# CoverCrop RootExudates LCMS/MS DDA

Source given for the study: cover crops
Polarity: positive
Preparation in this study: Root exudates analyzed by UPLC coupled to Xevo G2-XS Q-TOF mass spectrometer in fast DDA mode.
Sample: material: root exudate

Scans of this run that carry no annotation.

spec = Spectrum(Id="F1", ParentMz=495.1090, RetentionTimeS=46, msms=[(214.144, 0.42), (232.156, 0.11), (281.037, 0.05), (305.084, 1.00), (306.084, 0.04), (478.230, 0.18), (478.248, 0.10)])

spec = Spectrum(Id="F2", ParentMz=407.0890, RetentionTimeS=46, msms=[(112.109, 0.73), (124.072, 0.47), (152.041, 0.74), (172.037, 0.55), (202.982, 0.59), (215.089, 0.45), (221.073, 0.53), (240.069, 0.90), (240.118, 0.69), (244.147, 0.74), (246.140, 0.47), (246.169, 0.61), (247.047, 0.88), (276.150, 0.96), (277.050, 0.47), (301.153, 0.47), (342.400, 0.51), (342.880, 1.00)])

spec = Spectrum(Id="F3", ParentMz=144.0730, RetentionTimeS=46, msms=[(62.979, 0.04), (79.058, 0.07), (80.053, 0.09), (82.067, 0.05), (83.070, 0.06), (84.082, 1.00), (84.089, 0.18), (84.963, 0.14)])

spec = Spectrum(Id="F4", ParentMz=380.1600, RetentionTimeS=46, msms=[(85.031, 0.12), (130.988, 0.11), (132.067, 0.11), (142.129, 0.12), (157.994, 0.10), (182.054, 0.18), (230.140, 1.00), (230.159, 0.19), (231.016, 0.11), (244.052, 0.14), (248.150, 0.11), (264.112, 0.10), (270.139, 0.11), (272.091, 0.09), (275.941, 0.11), (281.096, 0.10), (327.122, 0.09), (362.190, 0.10)])

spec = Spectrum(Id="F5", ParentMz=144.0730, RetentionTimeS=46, msms=[(81.071, 0.05), (84.082, 1.00), (84.959, 0.11), (84.968, 0.22)])

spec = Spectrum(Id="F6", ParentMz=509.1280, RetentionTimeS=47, msms=[(118.093, 0.11), (122.921, 0.07), (176.009, 0.07), (198.997, 0.10), (214.139, 0.07), (214.147, 0.10), (232.153, 1.00), (241.987, 0.09), (264.098, 0.08), (271.963, 0.11), (279.096, 0.07), (284.059, 0.09), (302.131, 0.07), (347.060, 0.07), (361.058, 0.07), (378.358, 0.07), (408.730, 0.07), (438.202, 0.14)])

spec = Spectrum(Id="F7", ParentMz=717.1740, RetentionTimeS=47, msms=[(115.041, 0.57), (214.060, 0.81), (233.064, 0.43), (285.087, 0.43), (383.655, 1.00), (452.934, 0.81), (480.112, 0.74), (493.093, 0.50), (531.138, 0.43), (570.523, 0.76), (615.078, 0.50), (660.172, 0.43), (700.164, 0.57)])

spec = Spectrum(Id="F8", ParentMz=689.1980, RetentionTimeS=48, msms=[(224.959, 0.48), (249.070, 0.67), (402.931, 0.64), (428.463, 0.57), (430.074, 0.60), (441.861, 0.43), (503.834, 0.50), (522.100, 0.55), (533.127, 0.62), (540.048, 1.00), (553.104, 0.43), (558.091, 0.81), (583.106, 0.43), (625.035, 0.67), (625.113, 0.64), (643.138, 0.52), (654.245, 0.50), (672.290, 0.45)])

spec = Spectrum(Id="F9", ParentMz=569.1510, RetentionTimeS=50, msms=[(303.978, 0.27), (305.080, 0.30), (346.259, 0.39), (352.668, 0.27), (365.031, 0.30), (370.977, 0.42), (390.040, 0.45), (392.949, 0.31), (442.926, 0.30), (445.930, 0.27), (460.039, 1.00), (509.151, 0.30), (515.627, 0.30), (525.006, 0.30), (541.686, 0.27), (552.158, 0.27), (552.955, 0.28), (553.191, 0.27)])

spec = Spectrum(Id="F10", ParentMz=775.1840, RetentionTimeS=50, msms=[(340.113, 0.13), (477.010, 0.05), (495.094, 0.10), (546.994, 0.04), (548.358, 0.06), (578.090, 0.04), (608.886, 0.05), (650.145, 0.04), (666.280, 0.04), (685.141, 0.06), (702.203, 0.08), (717.164, 0.06), (757.055, 0.07), (775.194, 1.00)])

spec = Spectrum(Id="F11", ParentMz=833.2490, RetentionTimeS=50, msms=[(139.915, 0.07), (440.976, 0.08), (482.179, 0.03), (571.042, 0.08), (588.672, 0.03), (639.041, 0.04), (684.170, 0.05), (700.714, 0.03), (715.142, 0.04), (833.256, 1.00)])

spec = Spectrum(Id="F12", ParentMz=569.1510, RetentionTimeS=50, msms=[(275.045, 0.49), (305.991, 1.00), (346.037, 0.34), (379.075, 0.28), (390.902, 0.42), (398.177, 0.29), (431.093, 0.37), (438.125, 0.31), (551.061, 0.35)])

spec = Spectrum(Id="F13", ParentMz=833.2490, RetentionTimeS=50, msms=[(348.052, 0.04), (355.072, 0.04), (484.033, 0.04), (529.111, 0.04), (547.928, 0.04), (674.073, 0.06), (743.149, 0.09), (833.237, 1.00)])

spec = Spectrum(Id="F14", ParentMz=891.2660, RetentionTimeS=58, msms=[(688.585, 0.03), (793.152, 0.05), (801.213, 0.04), (802.944, 0.04), (849.230, 0.05), (874.242, 0.05), (891.267, 1.00)])

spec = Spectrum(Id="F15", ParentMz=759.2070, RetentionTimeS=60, msms=[(371.141, 0.02), (462.033, 0.02), (472.115, 0.01), (478.004, 0.02), (527.181, 0.02), (550.064, 0.02), (562.811, 0.01), (567.114, 0.01), (569.167, 0.05), (584.161, 0.05), (593.349, 0.02), (611.189, 0.04), (633.597, 0.03), (653.308, 0.02), (696.027, 0.02), (759.217, 1.00)])

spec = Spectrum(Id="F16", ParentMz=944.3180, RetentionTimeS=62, msms=[(157.054, 0.08), (187.055, 0.06), (206.910, 0.12), (229.071, 0.07), (234.071, 0.08), (255.050, 0.46), (255.061, 0.16), (273.060, 0.45), (305.090, 0.36), (323.095, 1.00), (324.095, 0.06), (419.114, 0.14), (429.163, 0.08), (455.137, 0.13), (455.162, 0.14), (789.148, 0.13), (855.170, 0.07), (925.197, 0.07)])

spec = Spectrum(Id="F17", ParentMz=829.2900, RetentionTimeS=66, msms=[(103.039, 0.08), (163.058, 0.17), (211.053, 0.10), (229.073, 0.08), (265.080, 0.07), (265.091, 0.12), (265.106, 0.07), (266.092, 0.18), (325.111, 1.00), (325.129, 0.37), (326.118, 0.16), (362.093, 0.10), (398.143, 0.16), (487.177, 0.11), (488.187, 0.10), (681.156, 0.08), (794.119, 0.07), (811.039, 0.07)])

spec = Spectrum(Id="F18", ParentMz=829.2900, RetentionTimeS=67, msms=[(163.060, 0.24), (163.070, 0.06), (229.068, 0.10), (265.090, 0.07), (265.098, 0.06), (325.112, 1.00), (325.129, 0.16), (326.115, 0.07), (343.106, 0.09), (344.117, 0.09), (397.133, 0.12), (397.147, 0.09), (398.141, 0.06), (416.157, 0.04), (487.172, 0.14), (487.187, 0.12), (615.552, 0.11), (736.043, 0.04)])

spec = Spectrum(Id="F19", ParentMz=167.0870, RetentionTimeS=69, msms=[(69.047, 0.16), (77.038, 0.12), (78.030, 0.13), (78.034, 0.07), (81.072, 0.16), (84.956, 0.29), (84.960, 1.00), (88.960, 0.08), (106.066, 0.08), (107.028, 0.12), (108.064, 0.06), (119.050, 0.07), (121.042, 0.09), (122.025, 0.23), (135.036, 0.07), (149.073, 0.07), (149.119, 0.10), (152.025, 0.10)])

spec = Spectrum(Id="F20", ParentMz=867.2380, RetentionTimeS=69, msms=[(123.941, 0.05), (269.067, 0.06), (296.156, 0.05), (563.362, 0.06), (650.435, 0.19), (670.164, 0.05), (670.694, 0.05), (681.154, 0.06), (699.033, 0.05), (778.740, 0.08), (786.970, 0.05), (789.028, 0.05), (793.158, 0.05), (867.247, 1.00)])

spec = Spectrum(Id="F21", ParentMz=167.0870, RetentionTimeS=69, msms=[(67.934, 0.07), (69.048, 0.09), (72.989, 0.09), (79.054, 0.11), (80.942, 0.06), (84.964, 1.00), (91.051, 0.06), (105.964, 0.07), (106.064, 0.12), (107.049, 0.13), (108.945, 0.06), (121.035, 0.07), (121.077, 0.06), (122.027, 0.10), (122.099, 0.09), (123.056, 0.11), (149.066, 0.06), (152.097, 0.08)])

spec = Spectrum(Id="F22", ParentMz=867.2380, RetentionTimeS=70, msms=[(420.892, 0.06), (653.017, 0.05), (693.936, 0.05), (772.220, 0.08), (811.498, 0.05), (819.166, 0.05), (867.234, 1.00)])

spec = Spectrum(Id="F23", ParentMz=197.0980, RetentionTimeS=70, msms=[(80.049, 0.07), (91.055, 0.04), (101.988, 0.04), (135.092, 1.00), (136.102, 0.17), (139.004, 0.04), (142.898, 0.06), (149.101, 0.31), (149.110, 0.50), (179.118, 0.14)])

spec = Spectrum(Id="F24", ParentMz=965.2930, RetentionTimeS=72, msms=[(265.099, 0.03), (337.854, 0.03), (365.096, 0.03), (510.160, 0.03), (666.419, 0.03), (796.969, 0.03), (811.249, 0.03), (835.073, 0.03), (905.220, 0.03), (908.203, 0.03), (965.303, 1.00)])

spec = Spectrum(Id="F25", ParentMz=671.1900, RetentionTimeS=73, msms=[(304.023, 0.69), (347.094, 0.56), (403.074, 0.61), (487.526, 0.56), (543.985, 0.53), (553.867, 1.00), (588.122, 0.69), (635.207, 0.50)])

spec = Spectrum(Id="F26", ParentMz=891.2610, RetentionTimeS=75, msms=[(452.218, 0.05), (746.175, 0.07), (753.647, 0.07), (766.499, 0.04), (820.466, 0.06), (833.261, 0.04), (833.287, 0.05), (891.258, 1.00)])

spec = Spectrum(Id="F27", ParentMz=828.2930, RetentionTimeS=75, msms=[(97.028, 0.30), (145.052, 0.14), (211.059, 0.37), (211.066, 0.19), (229.066, 0.31), (229.076, 0.28), (247.088, 0.25), (265.089, 0.65), (265.100, 0.42), (271.085, 0.15), (325.111, 1.00), (325.123, 0.26), (361.102, 0.13), (362.115, 0.17), (397.125, 0.20), (397.143, 0.25), (415.145, 0.13), (529.163, 0.20)])

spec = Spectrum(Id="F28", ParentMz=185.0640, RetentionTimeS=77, msms=[(57.932, 0.06), (83.058, 0.07), (84.961, 1.00), (93.040, 0.08), (98.083, 0.06), (98.963, 0.16), (108.054, 0.05), (108.071, 0.05), (109.078, 0.05), (110.082, 0.08), (111.035, 0.06), (120.064, 0.05), (121.080, 0.07), (122.058, 0.05), (123.040, 0.08), (124.062, 0.06), (124.067, 0.07), (131.069, 0.07)])

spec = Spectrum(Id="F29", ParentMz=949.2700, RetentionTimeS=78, msms=[(245.993, 0.10), (253.082, 0.07), (671.214, 0.24), (695.893, 0.09), (729.174, 0.05), (751.900, 0.05), (765.461, 0.05), (817.005, 0.05), (887.021, 0.08), (904.831, 0.05), (949.260, 1.00)])

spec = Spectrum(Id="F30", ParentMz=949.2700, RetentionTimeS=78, msms=[(229.063, 0.05), (287.000, 0.12), (307.104, 0.06), (481.124, 0.07), (537.946, 0.05), (646.132, 0.06), (761.920, 0.05), (823.143, 0.10), (839.950, 0.07), (868.516, 0.06), (891.264, 0.08), (949.268, 1.00)])

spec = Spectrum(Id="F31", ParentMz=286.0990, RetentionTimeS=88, msms=[(77.040, 0.10), (97.033, 0.21), (107.050, 1.00), (115.955, 0.16), (119.048, 0.38), (119.055, 0.17), (126.058, 0.12), (127.041, 0.10), (128.048, 0.08), (130.979, 0.11), (143.951, 0.07), (144.065, 0.60), (145.054, 0.08), (162.077, 0.49), (162.090, 0.10), (184.993, 0.08), (185.095, 0.07), (214.093, 0.14)])

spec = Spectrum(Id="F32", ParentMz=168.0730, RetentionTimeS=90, msms=[(84.083, 0.04), (91.058, 1.00), (92.054, 0.09), (93.037, 0.04), (94.033, 0.06), (119.048, 0.39), (120.050, 0.04), (120.059, 0.13), (126.081, 0.10), (147.076, 0.06)])

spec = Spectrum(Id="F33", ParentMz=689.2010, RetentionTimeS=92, msms=[(100.112, 0.51), (305.993, 0.40), (311.078, 0.49), (374.083, 0.49), (400.945, 0.44), (469.032, 0.67), (473.061, 0.40), (485.026, 0.44), (497.007, 0.62), (497.069, 0.69), (497.974, 1.00), (498.042, 0.49), (498.991, 0.40), (499.095, 0.40), (499.116, 0.40), (555.083, 0.44), (587.033, 0.49), (598.904, 0.47)])

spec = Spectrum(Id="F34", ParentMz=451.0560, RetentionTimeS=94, msms=[(147.982, 0.05), (219.022, 0.05), (237.040, 0.24), (241.009, 0.19), (259.019, 1.00), (260.008, 0.12), (386.886, 0.05), (386.953, 0.04), (433.072, 0.09)])

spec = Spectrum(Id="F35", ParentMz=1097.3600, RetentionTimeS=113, msms=[(340.113, 0.76), (849.166, 0.79), (898.537, 0.47), (1000.180, 1.00), (1005.789, 0.47), (1061.739, 0.82), (1067.212, 0.82)])

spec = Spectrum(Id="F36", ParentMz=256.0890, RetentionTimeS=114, msms=[(77.041, 0.05), (85.026, 0.07), (107.046, 0.40), (107.051, 1.00), (108.056, 0.09), (114.055, 0.09), (114.064, 0.07), (119.087, 0.05), (124.116, 0.09), (126.054, 0.07), (126.099, 0.06), (127.052, 0.09), (131.056, 0.19), (132.066, 0.48), (135.088, 0.05), (155.052, 0.08), (170.002, 0.09), (192.970, 0.06)])

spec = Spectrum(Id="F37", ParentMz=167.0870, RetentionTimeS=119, msms=[(68.049, 0.07), (69.044, 0.10), (77.036, 0.07), (78.045, 0.08), (80.951, 0.09), (81.069, 0.07), (84.955, 0.19), (84.963, 1.00), (84.969, 0.19), (85.970, 0.12), (92.049, 0.07), (94.047, 0.16), (104.054, 0.08), (108.055, 0.08), (121.064, 0.06), (122.021, 0.12), (126.939, 0.07), (150.122, 0.06)])

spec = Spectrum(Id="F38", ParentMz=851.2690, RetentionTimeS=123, msms=[(405.041, 0.02), (583.105, 0.05), (646.984, 0.02), (758.918, 0.02), (851.270, 1.00)])

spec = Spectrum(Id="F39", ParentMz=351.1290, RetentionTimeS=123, msms=[(110.078, 0.11), (120.052, 0.06), (130.002, 0.07), (147.095, 0.06), (148.102, 0.08), (159.045, 0.27), (163.091, 0.16), (189.102, 1.00), (198.083, 0.07), (202.100, 0.06), (203.034, 0.19), (220.141, 0.16), (261.075, 0.08), (262.040, 0.06), (262.064, 0.14), (265.060, 0.09), (272.092, 0.07), (314.147, 0.06)])

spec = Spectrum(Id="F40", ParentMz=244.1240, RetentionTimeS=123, msms=[(83.086, 0.10), (83.092, 0.12), (96.046, 1.00), (96.053, 0.23), (97.030, 0.54), (100.112, 0.26), (108.050, 0.07), (112.119, 0.10), (114.092, 0.35), (115.040, 0.27), (126.056, 0.11), (127.039, 0.10), (130.076, 0.09), (144.065, 0.37), (145.054, 0.11), (162.077, 0.23), (178.125, 0.23), (226.148, 0.43)])

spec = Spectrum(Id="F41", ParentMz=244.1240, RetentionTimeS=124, msms=[(83.087, 0.19), (84.047, 0.17), (91.063, 0.12), (96.044, 1.00), (96.049, 0.49), (97.031, 0.86), (97.046, 0.14), (98.060, 0.25), (100.110, 0.44), (100.117, 0.25), (114.092, 0.23), (114.098, 0.15), (142.057, 0.21), (144.066, 0.58), (162.077, 0.19), (178.124, 0.16), (178.133, 0.23), (226.147, 0.51)])

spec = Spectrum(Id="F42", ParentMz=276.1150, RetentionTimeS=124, msms=[(83.088, 0.07), (96.044, 1.00), (114.062, 0.08), (123.069, 0.08), (126.135, 0.05), (130.052, 0.10), (140.033, 0.07), (151.015, 0.07), (158.051, 0.48), (159.046, 0.07), (176.059, 0.07), (184.110, 0.11), (240.124, 0.24), (240.135, 0.10), (241.123, 0.09), (258.029, 0.07), (258.135, 0.24), (258.161, 0.07)])

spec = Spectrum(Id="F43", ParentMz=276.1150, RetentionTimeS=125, msms=[(83.091, 0.12), (91.056, 0.09), (96.045, 1.00), (96.053, 0.27), (124.058, 0.05), (147.045, 0.04), (151.136, 0.04), (158.047, 0.44), (177.055, 0.05), (178.124, 0.10), (204.110, 0.05), (240.124, 0.31), (258.133, 0.11)])

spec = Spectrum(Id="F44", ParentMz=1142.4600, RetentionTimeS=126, msms=[(214.005, 0.10), (232.151, 1.00), (233.159, 0.13), (488.367, 0.06), (960.276, 0.07), (989.725, 0.05), (1075.677, 0.09), (1096.300, 0.04)])

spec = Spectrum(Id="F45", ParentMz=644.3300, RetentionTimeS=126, msms=[(214.151, 0.41), (215.101, 0.06), (215.148, 0.05), (232.154, 1.00), (233.160, 0.24), (237.075, 0.08), (281.034, 0.07), (305.071, 0.06), (320.052, 0.06), (352.165, 0.05), (412.951, 0.05), (441.067, 0.08), (464.901, 0.06), (550.993, 0.05), (573.261, 0.05), (580.952, 0.07), (582.208, 0.05), (626.268, 0.06)])

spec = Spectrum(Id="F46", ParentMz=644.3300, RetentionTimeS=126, msms=[(214.138, 0.14), (214.149, 0.10), (232.157, 1.00), (233.153, 0.04), (281.138, 0.04), (370.124, 0.07), (482.151, 0.05), (554.276, 0.05)])

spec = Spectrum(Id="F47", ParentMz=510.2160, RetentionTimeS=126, msms=[(127.037, 0.06), (142.127, 0.08), (157.057, 0.09), (169.139, 0.11), (214.145, 0.62), (215.147, 0.12), (232.159, 1.00), (233.168, 0.14), (253.065, 0.06), (279.085, 0.06), (279.105, 0.20), (289.176, 0.07), (349.105, 0.06), (375.184, 0.09), (399.155, 0.08), (403.201, 0.08), (407.047, 0.07), (408.106, 0.07)])

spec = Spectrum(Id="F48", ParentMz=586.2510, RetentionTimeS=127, msms=[(97.031, 0.05), (226.139, 0.05), (244.155, 1.00), (245.159, 0.11), (262.170, 0.18), (276.159, 0.05), (284.016, 0.07), (330.970, 0.06), (406.213, 0.13), (407.212, 0.06), (568.263, 0.97), (569.262, 0.36)])

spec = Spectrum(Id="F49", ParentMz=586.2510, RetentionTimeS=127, msms=[(226.156, 0.05), (232.154, 0.05), (244.154, 0.85), (244.164, 0.20), (262.166, 0.14), (370.172, 0.05), (406.213, 0.11), (506.153, 0.08), (568.264, 1.00), (569.248, 0.07), (569.271, 0.08), (569.290, 0.07)])

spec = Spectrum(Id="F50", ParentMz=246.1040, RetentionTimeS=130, msms=[(83.085, 0.09), (105.072, 0.09), (107.050, 0.06), (112.109, 0.14), (117.019, 1.00), (118.026, 0.10), (127.035, 0.07), (130.932, 0.05), (133.064, 0.15), (133.071, 0.06), (134.068, 0.07), (146.048, 0.08), (146.081, 0.05), (147.057, 0.05), (164.057, 0.13), (186.086, 0.06), (186.147, 0.05), (219.090, 0.09)])

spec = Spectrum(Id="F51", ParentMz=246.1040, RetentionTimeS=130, msms=[(55.055, 0.08), (77.047, 0.09), (83.085, 0.18), (89.024, 0.07), (89.033, 0.15), (98.034, 0.08), (98.096, 0.08), (107.046, 0.12), (112.115, 0.07), (117.021, 1.00), (118.049, 0.06), (128.033, 0.07), (128.071, 0.06), (133.066, 0.38), (146.047, 0.15), (146.056, 0.06), (162.056, 0.06), (228.159, 0.12)])

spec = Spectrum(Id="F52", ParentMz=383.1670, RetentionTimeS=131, msms=[(58.069, 0.11), (110.082, 0.13), (111.053, 0.14), (112.116, 0.08), (130.068, 0.10), (132.063, 0.08), (140.072, 0.08), (152.049, 1.00), (159.088, 0.16), (166.058, 0.08), (177.057, 0.08), (214.144, 0.24), (214.152, 0.21), (214.163, 0.07), (270.052, 0.16), (330.110, 0.07), (347.081, 0.21), (367.123, 0.09)])

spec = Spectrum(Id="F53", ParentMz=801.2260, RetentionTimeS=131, msms=[(97.031, 0.04), (163.058, 0.04), (220.098, 0.05), (232.155, 0.05), (354.201, 0.09), (365.106, 0.05), (365.195, 0.06), (411.043, 0.09), (458.155, 0.05), (654.884, 0.05), (665.839, 0.05), (668.168, 0.08), (705.155, 0.06), (741.234, 0.09), (743.222, 0.06), (801.225, 1.00)])

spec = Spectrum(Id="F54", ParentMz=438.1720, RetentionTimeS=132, msms=[(81.050, 0.07), (97.035, 0.08), (126.058, 0.06), (127.043, 0.07), (145.056, 0.11), (150.998, 0.06), (158.043, 0.17), (158.051, 0.13), (172.138, 0.06), (176.050, 0.13), (244.155, 0.08), (258.132, 1.00), (259.134, 0.14), (276.146, 0.36), (296.130, 0.07), (305.045, 0.09), (420.183, 0.25), (420.198, 0.23)])

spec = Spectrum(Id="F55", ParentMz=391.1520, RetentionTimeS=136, msms=[(88.038, 0.08), (129.080, 0.07), (132.068, 0.54), (136.070, 0.10), (220.102, 0.05), (225.086, 0.29), (225.094, 1.00), (226.105, 0.06), (228.107, 0.07), (235.092, 0.07), (237.097, 0.07), (240.107, 0.07), (241.122, 0.06), (243.143, 0.06), (252.091, 0.05), (259.146, 0.06), (302.115, 0.09), (374.171, 0.08)])

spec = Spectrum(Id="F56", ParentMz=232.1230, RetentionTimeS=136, msms=[(72.049, 0.08), (83.085, 0.08), (83.091, 0.04), (85.031, 0.53), (98.099, 0.06), (107.050, 0.15), (114.054, 0.25), (114.063, 0.04), (121.030, 0.04), (127.076, 0.08), (132.067, 0.89), (133.066, 0.04), (186.082, 0.04), (214.143, 1.00), (215.142, 0.05), (215.155, 0.07)])

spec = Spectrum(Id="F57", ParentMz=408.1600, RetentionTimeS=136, msms=[(110.106, 0.11), (112.108, 0.17), (146.044, 0.13), (146.103, 0.14), (164.057, 0.41), (165.059, 0.14), (174.077, 0.17), (198.101, 0.13), (205.062, 0.20), (214.142, 0.13), (220.099, 0.11), (246.135, 1.00), (264.086, 0.21), (365.154, 0.14), (378.164, 0.12), (390.179, 0.40), (390.196, 0.20), (398.155, 0.11)])

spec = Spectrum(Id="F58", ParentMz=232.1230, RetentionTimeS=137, msms=[(55.056, 0.05), (72.045, 0.13), (72.049, 0.10), (83.086, 0.10), (85.029, 0.39), (86.058, 0.06), (112.118, 0.05), (114.056, 0.17), (127.072, 0.10), (132.064, 0.36), (132.074, 0.11), (172.137, 0.04), (214.146, 1.00), (215.149, 0.08)])

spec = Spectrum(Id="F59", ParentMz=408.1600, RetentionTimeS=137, msms=[(112.108, 0.41), (112.114, 0.28), (129.076, 0.45), (152.048, 0.28), (214.135, 0.24), (214.147, 0.38), (246.130, 0.85), (246.146, 1.00), (247.136, 0.34), (260.124, 0.31), (348.161, 0.30), (348.175, 0.42), (354.159, 0.35), (363.180, 0.23), (390.163, 0.56), (390.175, 0.26), (390.204, 0.27), (391.179, 0.31)])

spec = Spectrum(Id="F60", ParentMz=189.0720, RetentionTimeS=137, msms=[(77.042, 0.15), (79.060, 0.04), (83.059, 0.14), (83.066, 0.17), (84.065, 0.06), (91.057, 0.09), (107.049, 1.00), (107.058, 0.17), (108.057, 0.09), (111.009, 0.05), (127.062, 0.04), (144.084, 0.08)])

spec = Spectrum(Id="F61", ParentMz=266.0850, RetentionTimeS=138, msms=[(81.070, 0.16), (85.028, 0.04), (110.096, 0.05), (122.096, 0.07), (132.065, 0.08), (134.071, 0.06), (146.074, 0.32), (176.086, 0.04), (188.080, 0.04), (188.092, 0.04), (212.128, 0.11), (248.105, 1.00), (249.110, 0.11)])

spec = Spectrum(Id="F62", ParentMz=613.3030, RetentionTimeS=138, msms=[(118.088, 1.00), (145.054, 0.08), (292.963, 0.18), (314.053, 0.06), (349.969, 0.07), (361.020, 0.07), (407.992, 0.15), (415.115, 0.08), (463.192, 0.12), (471.135, 0.06), (491.038, 0.06), (496.905, 0.05), (531.636, 0.10), (532.107, 0.06), (542.254, 0.07), (570.193, 0.07), (575.010, 0.05), (576.151, 0.06)])

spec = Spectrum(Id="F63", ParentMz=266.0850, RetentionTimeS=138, msms=[(79.056, 0.05), (81.071, 0.16), (85.030, 0.06), (114.056, 0.07), (132.064, 0.06), (134.075, 0.05), (146.075, 0.30), (176.082, 0.06), (188.092, 0.05), (212.132, 0.10), (230.097, 0.05), (248.106, 1.00), (249.111, 0.06)])

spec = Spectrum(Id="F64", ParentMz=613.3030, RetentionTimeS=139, msms=[(118.088, 1.00), (119.086, 0.05), (119.097, 0.16), (145.048, 0.06), (214.077, 0.05), (214.150, 0.06), (258.100, 0.07), (266.070, 0.09), (363.133, 0.10), (377.100, 0.07), (391.140, 0.05), (465.153, 0.05), (466.698, 0.05), (482.168, 0.05), (496.237, 0.07), (538.202, 0.05), (547.286, 0.05), (553.975, 0.05)])

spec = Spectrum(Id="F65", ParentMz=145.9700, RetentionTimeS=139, msms=[(64.012, 0.09), (64.016, 0.09), (68.017, 0.11), (72.984, 0.14), (82.033, 0.15), (91.047, 0.07), (91.061, 0.08), (99.997, 0.19), (100.996, 0.07), (106.069, 0.56), (106.076, 0.26), (109.982, 0.14), (118.064, 0.10), (120.083, 0.07), (127.991, 1.00), (128.045, 0.19), (131.061, 0.52), (132.071, 0.07)])

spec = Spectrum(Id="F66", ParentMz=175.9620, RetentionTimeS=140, msms=[(74.978, 0.11), (74.985, 0.07), (80.064, 0.05), (92.014, 0.08), (95.060, 0.05), (101.986, 0.06), (101.994, 0.29), (127.996, 0.08), (129.987, 1.00), (129.998, 0.14), (130.990, 0.08)])

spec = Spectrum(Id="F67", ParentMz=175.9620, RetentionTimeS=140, msms=[(63.975, 0.05), (71.935, 0.05), (72.938, 0.06), (72.994, 0.07), (74.978, 0.05), (91.051, 0.06), (92.013, 0.06), (101.992, 0.16), (102.001, 0.13), (107.086, 0.13), (119.051, 0.06), (127.999, 0.05), (129.989, 1.00), (146.073, 0.06), (148.076, 0.04)])

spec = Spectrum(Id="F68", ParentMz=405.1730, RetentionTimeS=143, msms=[(125.094, 0.08), (132.057, 0.12), (132.067, 0.34), (136.078, 0.14), (174.983, 0.12), (185.011, 0.08), (225.083, 0.27), (225.098, 1.00), (227.108, 0.89), (228.116, 0.09), (244.151, 0.21), (251.047, 0.10), (254.113, 0.12), (256.134, 0.43), (257.109, 0.16), (284.129, 0.09), (293.086, 0.09), (305.096, 0.10)])

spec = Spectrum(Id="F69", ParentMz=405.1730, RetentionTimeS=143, msms=[(96.051, 0.14), (127.036, 0.11), (127.127, 0.17), (132.066, 0.65), (150.081, 0.13), (178.124, 0.20), (201.010, 0.14), (225.093, 1.00), (225.107, 0.23), (226.108, 0.45), (227.110, 0.53), (244.164, 0.14), (251.070, 0.15), (256.135, 0.37), (257.136, 0.21), (320.128, 0.11), (335.372, 0.14), (388.192, 0.18)])

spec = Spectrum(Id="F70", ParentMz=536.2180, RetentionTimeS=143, msms=[(119.053, 0.10), (127.049, 0.14), (131.044, 0.09), (132.068, 0.10), (167.079, 0.09), (178.119, 0.12), (196.137, 0.10), (204.068, 0.08), (214.077, 0.12), (214.146, 1.00), (216.075, 0.09), (236.048, 0.13), (289.071, 0.09), (340.077, 0.14), (350.158, 0.15), (360.173, 0.12), (389.134, 0.09), (421.810, 0.11)])

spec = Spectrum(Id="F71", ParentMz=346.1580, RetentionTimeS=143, msms=[(83.086, 0.10), (112.115, 0.10), (121.027, 0.15), (124.113, 0.10), (132.068, 0.12), (154.980, 0.09), (155.990, 0.18), (164.105, 0.10), (181.095, 0.10), (189.965, 0.25), (208.019, 0.09), (211.014, 0.15), (214.136, 0.27), (214.146, 1.00), (214.158, 0.46), (215.142, 0.09), (228.089, 0.12), (293.173, 0.12)])

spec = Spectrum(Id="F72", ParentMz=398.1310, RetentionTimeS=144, msms=[(130.097, 0.05), (134.084, 0.04), (146.072, 0.06), (212.134, 0.06), (221.836, 0.06), (230.105, 0.08), (248.105, 1.00), (249.103, 0.11), (249.116, 0.06), (255.107, 0.05), (266.114, 0.16), (267.054, 0.08), (288.146, 0.05), (305.169, 0.05)])

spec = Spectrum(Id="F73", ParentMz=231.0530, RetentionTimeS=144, msms=[(72.046, 0.12), (78.039, 0.10), (83.088, 0.06), (85.030, 0.20), (85.033, 0.08), (114.056, 0.23), (132.064, 0.48), (132.069, 0.26), (134.065, 0.15), (146.903, 0.06), (149.068, 0.07), (157.101, 0.07), (160.092, 0.06), (173.072, 0.11), (196.141, 0.06), (213.108, 0.11), (214.039, 0.06), (214.145, 1.00)])

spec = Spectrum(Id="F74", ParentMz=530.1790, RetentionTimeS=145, msms=[(150.087, 0.19), (240.121, 0.09), (248.106, 1.00), (250.088, 0.13), (255.988, 0.13), (313.169, 0.11), (338.041, 0.10), (360.230, 0.09), (381.140, 0.12), (382.103, 0.27), (409.982, 0.09), (418.142, 0.10), (426.036, 0.10), (444.956, 0.10), (512.193, 0.69), (513.188, 0.21), (521.091, 0.09), (522.087, 0.21)])
